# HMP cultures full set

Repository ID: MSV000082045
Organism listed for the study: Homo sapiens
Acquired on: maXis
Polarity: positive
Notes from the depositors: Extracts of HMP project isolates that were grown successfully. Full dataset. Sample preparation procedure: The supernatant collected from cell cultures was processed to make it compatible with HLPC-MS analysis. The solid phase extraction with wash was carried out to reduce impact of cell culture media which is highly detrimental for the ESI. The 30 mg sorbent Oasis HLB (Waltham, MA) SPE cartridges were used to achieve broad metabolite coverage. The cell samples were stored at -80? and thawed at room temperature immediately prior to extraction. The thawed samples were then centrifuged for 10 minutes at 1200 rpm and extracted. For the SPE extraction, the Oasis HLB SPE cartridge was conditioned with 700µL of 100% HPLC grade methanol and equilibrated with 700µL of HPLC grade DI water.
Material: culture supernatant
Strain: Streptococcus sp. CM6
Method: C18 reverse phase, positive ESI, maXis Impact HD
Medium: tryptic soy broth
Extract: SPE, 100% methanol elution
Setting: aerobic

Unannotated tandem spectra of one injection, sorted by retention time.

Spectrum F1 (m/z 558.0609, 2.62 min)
strong (>30%): 263.0122 360.0188
medium (5-30%): 264.0142 361.0212
weak (<5%): 125.9936 171.0659 199.0481 296.0534 362.0233

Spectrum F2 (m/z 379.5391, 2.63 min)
strong (>30%): 102.0093 118.0328 120.0263 143.0537 171.0355 199.0181 217.0367 227.0010 229.0162 245.0195 268.0461 344.0286
medium (5-30%): 84.0062 86.0582 115.0349 119.0358 141.0396 144.0558 169.0214 169.0579 172.0371 183.0312 194.0329 197.0388 218.0424 228.0041 246.0243 247.0215 269.0503 316.0271 326.0268 342.0286 345.0308 373.9999
weak (<5%): 151.0113 327.0271

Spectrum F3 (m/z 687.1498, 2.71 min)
strong (>30%): 229.0927 440.1315 685.1837
medium (5-30%): 86.0722 120.0474 157.0549 167.0372 171.0291 183.0995 185.0431 189.0360 207.0566 212.0460 217.0236 217.0748 218.0345 230.0957 235.0462 245.0546 288.0423 309.0644 331.0863 332.0882 359.0719 441.1336 534.0746 535.1191 684.1893
weak (<5%): 125.0354 128.0467 195.0260 195.0593 293.0451 343.1063 569.1573 647.1299

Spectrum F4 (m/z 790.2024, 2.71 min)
strong (>30%): 229.0932 790.2034
medium (5-30%): 120.0474 127.0526 136.0387 155.0392 217.0744 230.0948 233.0657 261.0535 286.0992 383.1267
weak (<5%): 86.0717 137.0387 156.0425 183.1001 197.0748 215.0804 230.0530 245.0631 252.0666 262.0568 268.0949 269.0770 270.0732 287.1010 302.0726 337.1323 362.0926 384.1289 390.0779 408.0796 505.1061 530.1552 531.1566 566.1678

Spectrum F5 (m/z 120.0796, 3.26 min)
strong (>30%): 120.0800
medium (5-30%): 80.0481 93.0699 96.9966 103.0544 104.0587 112.9650
weak (<5%): 92.0551

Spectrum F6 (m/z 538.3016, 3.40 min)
strong (>30%): 169.0750 395.2266 538.3007
medium (5-30%): 144.0800 154.0657 170.0803 181.0962 183.0920 196.0975 215.1379 239.1526 279.1492 296.1769 307.1429 324.1664 396.2305
weak (<5%): 125.1053 128.0694 129.0711 130.0631 136.0776 142.0655 153.1003 156.0777 197.1018 200.0697 229.1569 240.1587 250.1521 255.1299 267.1526 285.1583 397.2391

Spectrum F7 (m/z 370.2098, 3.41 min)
strong (>30%): 160.0520 178.0603 206.0569 229.1577 273.1338 301.1289
medium (5-30%): 86.0935 132.0544 132.1009 133.0400 169.0694 179.0610 183.1490 188.0448 189.0493 207.0577 211.1433 217.0702 230.1597 231.0928 242.1502 255.1208 274.1404 302.1323 303.1374
weak (<5%): 108.0838 130.0612 134.0423 183.9714 187.0695 193.1331 195.0931 203.0984 301.0377 302.0913 302.1743

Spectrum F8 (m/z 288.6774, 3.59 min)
strong (>30%): 86.0964 110.0688 116.0685 251.1478
medium (5-30%): 87.1000 91.0977 117.0724 119.0873 121.0988 145.0985 151.1150 178.1328 207.1297 211.2031 218.0531 223.1570 224.0342 224.1524 230.1443 236.0327 236.9243 237.0511 242.0427 242.1468 243.0357 248.1319 259.0955 265.0269 266.0394
weak (<5%): 153.0687 287.1318

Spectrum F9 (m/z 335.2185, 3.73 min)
strong (>30%): 335.2187
medium (5-30%): 86.1003 172.0898 181.0845 201.1275 220.1469 245.0896 250.1582 290.2107
weak (<5%): 86.0527 91.0495 113.0651 123.0370 123.1147 129.9186 136.0747 164.9989 177.1136 201.1038 207.1077 209.1370 215.0462 244.1626 253.1175 262.1551 291.1534 317.1814

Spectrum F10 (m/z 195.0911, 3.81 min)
strong (>30%): 95.0490 107.0492 124.1166 135.0432 146.0715 153.0664 185.0954 192.0996

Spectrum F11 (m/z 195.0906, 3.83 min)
strong (>30%): 110.0098 120.0820 124.9903 134.0508 135.0334 135.0440 138.0605 141.0529 156.9545 162.9656 165.0054 169.1388 170.0352 178.1179

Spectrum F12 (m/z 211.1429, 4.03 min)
strong (>30%): 211.1407
medium (5-30%): 86.0907 98.0584 114.0974 125.9898 136.1038 154.0764 167.1033 183.1444 190.0369 193.0858
weak (<5%): 194.0899

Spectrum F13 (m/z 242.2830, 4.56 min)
strong (>30%): 242.2858
medium (5-30%): 81.0722 84.0451 98.0975 120.0793 123.0459 134.0587 155.0047 155.0523 170.0587 170.9604 197.1256

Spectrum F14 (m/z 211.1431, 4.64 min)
strong (>30%): 211.1415
medium (5-30%): 86.0922 105.0421 114.0937 117.9916 139.0924 141.0550 155.1496 159.9576 183.1460 185.1600
weak (<5%): 98.0601 101.0034 181.1289

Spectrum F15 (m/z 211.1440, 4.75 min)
strong (>30%): 211.1460
medium (5-30%): 82.9824 86.0908 88.9496 98.0601 112.0663 123.0943 127.0839 138.1279 154.0741 172.0930 183.1371 183.1536
weak (<5%): 116.9124

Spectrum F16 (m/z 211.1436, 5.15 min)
strong (>30%): 211.1456
medium (5-30%): 86.0952 87.1023 88.9505 98.0563 107.0850 111.1180 114.0850 124.9934 150.1234 154.0710 155.0773 155.1425 165.0082 168.0470 169.1053 183.0040 183.1511 189.0219 196.1239
weak (<5%): 193.1002

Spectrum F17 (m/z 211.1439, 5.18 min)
strong (>30%): 211.1415
medium (5-30%): 86.0948 125.9849 139.1280 140.0497 154.0757 155.0761 183.1522
weak (<5%): 138.1271 146.9961 167.1510

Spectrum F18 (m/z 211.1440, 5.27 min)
strong (>30%): 211.1458
medium (5-30%): 86.1001 87.1003 111.0661 114.0913 138.1249 139.1339 141.1263 154.0139 154.0731 155.0744 175.0222 183.1497 185.0420 187.0364 193.1338 199.0729 203.0598

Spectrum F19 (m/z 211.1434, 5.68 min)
strong (>30%): 211.1408
medium (5-30%): 74.9371 86.0943 98.0587 138.1289 153.0721 154.0690 155.1114 188.9162 194.1193
weak (<5%): 114.0900 192.0699 193.0710

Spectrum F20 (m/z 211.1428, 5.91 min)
strong (>30%): 211.1415
medium (5-30%): 86.0929 98.0585 99.0639 100.0557 114.0903 119.0835 125.0684 155.1600 188.0539 200.0563
weak (<5%): 129.0208

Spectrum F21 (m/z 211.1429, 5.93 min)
strong (>30%): 211.1409
medium (5-30%): 82.9454 86.0984 98.0564 138.1300 144.9821 153.0660 154.0696 183.1450 199.0538 200.0451

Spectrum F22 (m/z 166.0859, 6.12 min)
strong (>30%): 120.0786
medium (5-30%): 84.9576 103.0502 104.0214 108.0690 121.0847 125.0651 125.0892 125.9824 149.0503 151.1308 166.0878

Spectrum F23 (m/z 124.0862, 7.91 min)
strong (>30%): 124.0860
weak (<5%): 83.0603

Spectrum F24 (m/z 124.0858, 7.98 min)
strong (>30%): 124.0860
medium (5-30%): 107.0579
weak (<5%): 83.0521

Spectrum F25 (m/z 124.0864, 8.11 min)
strong (>30%): 124.0859
weak (<5%): 83.0593

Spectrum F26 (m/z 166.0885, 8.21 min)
strong (>30%): 120.0795
medium (5-30%): 84.0455 91.0609 96.0782 103.0663 107.0511 124.0647 124.0865 125.0829 126.0756 131.0508 149.0639 150.0672 166.0899

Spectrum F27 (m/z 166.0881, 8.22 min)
strong (>30%): 120.0796
medium (5-30%): 124.0883 125.0801 127.0851 131.0589 141.1041 148.0100 148.0857

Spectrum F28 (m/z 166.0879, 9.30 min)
strong (>30%): 120.0793 124.0881
medium (5-30%): 79.0548 83.0555 84.0657 96.0650 103.0552 122.1115 125.0303 125.0815 126.1034 147.0838 148.0873 149.0647
weak (<5%): 84.0414 91.0559 139.1216 149.0195

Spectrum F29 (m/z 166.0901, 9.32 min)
strong (>30%): 120.0790 166.0923
medium (5-30%): 107.0494 123.0737 124.0876 125.0769 136.1006 149.0874
weak (<5%): 103.0511 103.0659 103.0913 150.0480

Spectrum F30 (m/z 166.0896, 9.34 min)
strong (>30%): 120.0791
medium (5-30%): 84.0402 91.0512 119.0718 121.0849 121.1117 124.0817 124.1005 125.0770 132.0677

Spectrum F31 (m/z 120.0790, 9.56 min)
strong (>30%): 120.0803
medium (5-30%): 81.0318 91.0573 103.0520 113.9610
weak (<5%): 104.9503

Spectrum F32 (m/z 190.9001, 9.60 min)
strong (>30%): 108.8991 117.9587 122.9637 166.0862 169.0936 187.1351 189.1273 190.8990

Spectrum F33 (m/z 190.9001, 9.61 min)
strong (>30%): 149.0654 149.0969 173.0837 179.0928 182.8758 185.1249 190.8996
medium (5-30%): 150.0750 189.1083

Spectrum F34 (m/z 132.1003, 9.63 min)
strong (>30%): 86.0938
medium (5-30%): 88.0031 100.0142 132.1038

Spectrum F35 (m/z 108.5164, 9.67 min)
strong (>30%): 108.0818

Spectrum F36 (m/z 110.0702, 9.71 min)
strong (>30%): 110.0692
medium (5-30%): 94.0791 97.0086

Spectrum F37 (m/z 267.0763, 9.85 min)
strong (>30%): 267.0735
medium (5-30%): 81.0687 121.1008 125.0418 135.0783 149.1152 152.0847 154.1236 166.1630 172.0556 183.0546 183.0920 203.0809 204.0854 209.2369 212.1068 224.2374 226.2505 230.1269 244.1134
weak (<5%): 221.1147 265.1486

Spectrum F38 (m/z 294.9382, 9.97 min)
strong (>30%): 90.9759 158.9628
medium (5-30%): 81.0652 83.0834 111.1163 124.0850 132.9669 151.1400 156.0920 162.0521 172.0815 198.0916 226.9347 229.9532 237.1107 252.1451 254.2792 255.0257 255.2887 279.0851
weak (<5%): 128.1508

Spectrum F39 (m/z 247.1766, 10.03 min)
strong (>30%): 124.0896
medium (5-30%): 83.0558 107.0645 110.0729 122.0703 134.9680 135.0866 138.0771 141.9632 147.0880 148.0850 156.0284 165.1238 189.1231 217.0114 217.8767 230.9032 234.9202 247.1780
weak (<5%): 203.0836
